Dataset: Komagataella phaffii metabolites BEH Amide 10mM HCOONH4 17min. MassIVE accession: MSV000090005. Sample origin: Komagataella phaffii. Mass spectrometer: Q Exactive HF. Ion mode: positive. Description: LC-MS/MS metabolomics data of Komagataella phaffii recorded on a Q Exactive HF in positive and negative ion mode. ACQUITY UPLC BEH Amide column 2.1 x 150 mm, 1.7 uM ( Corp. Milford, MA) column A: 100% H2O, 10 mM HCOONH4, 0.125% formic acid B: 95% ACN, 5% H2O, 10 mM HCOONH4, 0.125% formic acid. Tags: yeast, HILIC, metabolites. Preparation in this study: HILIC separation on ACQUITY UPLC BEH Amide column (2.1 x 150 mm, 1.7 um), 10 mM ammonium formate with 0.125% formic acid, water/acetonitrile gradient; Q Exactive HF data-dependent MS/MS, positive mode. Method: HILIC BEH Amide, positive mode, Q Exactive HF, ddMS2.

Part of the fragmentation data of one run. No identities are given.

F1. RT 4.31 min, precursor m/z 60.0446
Ion m/z | Height
:--- | :---
60.0446 | 100
60.0810 | 27
60.0639 | 13
59.0815 | 1

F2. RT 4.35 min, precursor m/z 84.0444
Ion m/z | Height
:--- | :---
84.0444 | 100
56.0497 | 17

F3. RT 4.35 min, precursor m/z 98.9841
Ion m/z | Height
:--- | :---
98.9842 | 100
99.0918 | 18
99.0554 | 11
99.0665 | 5

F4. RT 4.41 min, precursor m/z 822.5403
Ion m/z | Height
:--- | :---
162.9557 | 100
86.0964 | 69
303.2243 | 29
164.9540 | 7
303.2025 | 6
601.5169 | 6
71.0730 | 6
301.7778 | 4
184.0732 | 4
320.6728 | 4
479.2842 | 4
175.0091 | 4
138.9520 | 4
548.2309 | 4

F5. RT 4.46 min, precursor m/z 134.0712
Ion m/z | Height
:--- | :---
134.0714 | 100
83.2342 | 6
61.7697 | 5

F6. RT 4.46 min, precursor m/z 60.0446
Ion m/z | Height
:--- | :---
60.0446 | 100
60.0810 | 29

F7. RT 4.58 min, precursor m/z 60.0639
Ion m/z | Height
:--- | :---
60.0446 | 100
60.0810 | 26
60.0639 | 13

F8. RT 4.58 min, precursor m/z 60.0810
Ion m/z | Height
:--- | :---
60.0446 | 100
60.0810 | 26
60.0639 | 14

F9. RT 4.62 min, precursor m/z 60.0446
Ion m/z | Height
:--- | :---
60.0446 | 100
60.0810 | 22
60.0639 | 13

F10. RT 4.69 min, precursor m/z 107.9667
Ion m/z | Height
:--- | :---
81.0448 | 100
93.0574 | 64
67.0543 | 27
61.9688 | 27
64.0484 | 26

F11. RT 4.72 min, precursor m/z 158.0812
Ion m/z | Height
:--- | :---
158.0813 | 100
112.0757 | 61
102.0914 | 16
84.0444 | 14
141.0544 | 7
58.0654 | 7
130.0864 | 6
70.0653 | 6
125.0027 | 5
87.0838 | 5
81.1154 | 5
148.1041 | 5

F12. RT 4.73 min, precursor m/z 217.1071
Ion m/z | Height
:--- | :---
155.0703 | 100
217.1056 | 90
173.0809 | 84
111.0441 | 49
129.0545 | 13
101.0596 | 13
89.0595 | 11
199.0963 | 7
70.9791 | 7
69.0651 | 7
71.8794 | 6
70.0112 | 6
77.8798 | 5

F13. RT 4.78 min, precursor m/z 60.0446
Ion m/z | Height
:--- | :---
60.0446 | 100
60.0810 | 25
60.0639 | 16

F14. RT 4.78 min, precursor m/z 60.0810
Ion m/z | Height
:--- | :---
60.0810 | 100
51.0409 | 2

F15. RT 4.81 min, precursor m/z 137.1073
Ion m/z | Height
:--- | :---
137.1073 | 100
64.0602 | 2

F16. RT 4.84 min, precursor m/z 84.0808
Ion m/z | Height
:--- | :---
84.0808 | 100
56.0497 | 53

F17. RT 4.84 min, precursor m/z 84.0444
Ion m/z | Height
:--- | :---
84.0444 | 100
56.0497 | 25

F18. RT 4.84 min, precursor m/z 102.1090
Ion m/z | Height
:--- | :---
74.0964 | 100
58.0653 | 40
72.0808 | 18
60.0810 | 2

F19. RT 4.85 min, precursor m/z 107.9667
Ion m/z | Height
:--- | :---
81.0447 | 100
93.0574 | 48
80.0495 | 33
60.0575 | 31

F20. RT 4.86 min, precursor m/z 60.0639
Ion m/z | Height
:--- | :---
60.0446 | 100
60.0810 | 24
60.0639 | 18

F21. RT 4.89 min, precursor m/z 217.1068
Ion m/z | Height
:--- | :---
217.1054 | 100
155.0703 | 72
173.0809 | 55
111.0440 | 38
101.0596 | 12
89.0597 | 10
129.0549 | 9
199.0966 | 8
106.0080 | 7
176.8450 | 6
101.9333 | 6
105.0178 | 6
71.8979 | 6
74.8905 | 6

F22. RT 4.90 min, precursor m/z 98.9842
Ion m/z | Height
:--- | :---
98.9841 | 100
96.0119 | 6

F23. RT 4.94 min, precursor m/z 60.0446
Ion m/z | Height
:--- | :---
60.0446 | 100
60.0810 | 24
60.0639 | 16

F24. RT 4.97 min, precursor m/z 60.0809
Ion m/z | Height
:--- | :---
60.0446 | 100
60.0810 | 25
60.0639 | 17

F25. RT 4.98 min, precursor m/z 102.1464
Ion m/z | Height
:--- | :---
74.0964 | 100
58.0653 | 41
72.0808 | 20

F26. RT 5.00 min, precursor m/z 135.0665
Ion m/z | Height
:--- | :---
135.0665 | 100
88.0579 | 12
63.0120 | 5

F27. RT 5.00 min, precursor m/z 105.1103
Ion m/z | Height
:--- | :---
105.1104 | 100
61.0844 | 20
60.0810 | 15
95.0492 | 4
69.0773 | 1

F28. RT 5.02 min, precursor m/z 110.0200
Ion m/z | Height
:--- | :---
93.0447 | 100
83.0604 | 74
94.8850 | 60
82.0653 | 58
69.0448 | 52
77.0762 | 51

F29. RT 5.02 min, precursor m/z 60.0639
Ion m/z | Height
:--- | :---
60.0446 | 100
60.0810 | 26
60.0639 | 15

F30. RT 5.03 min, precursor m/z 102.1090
Ion m/z | Height
:--- | :---
74.0965 | 100
58.0654 | 40
72.0808 | 17
60.0810 | 2
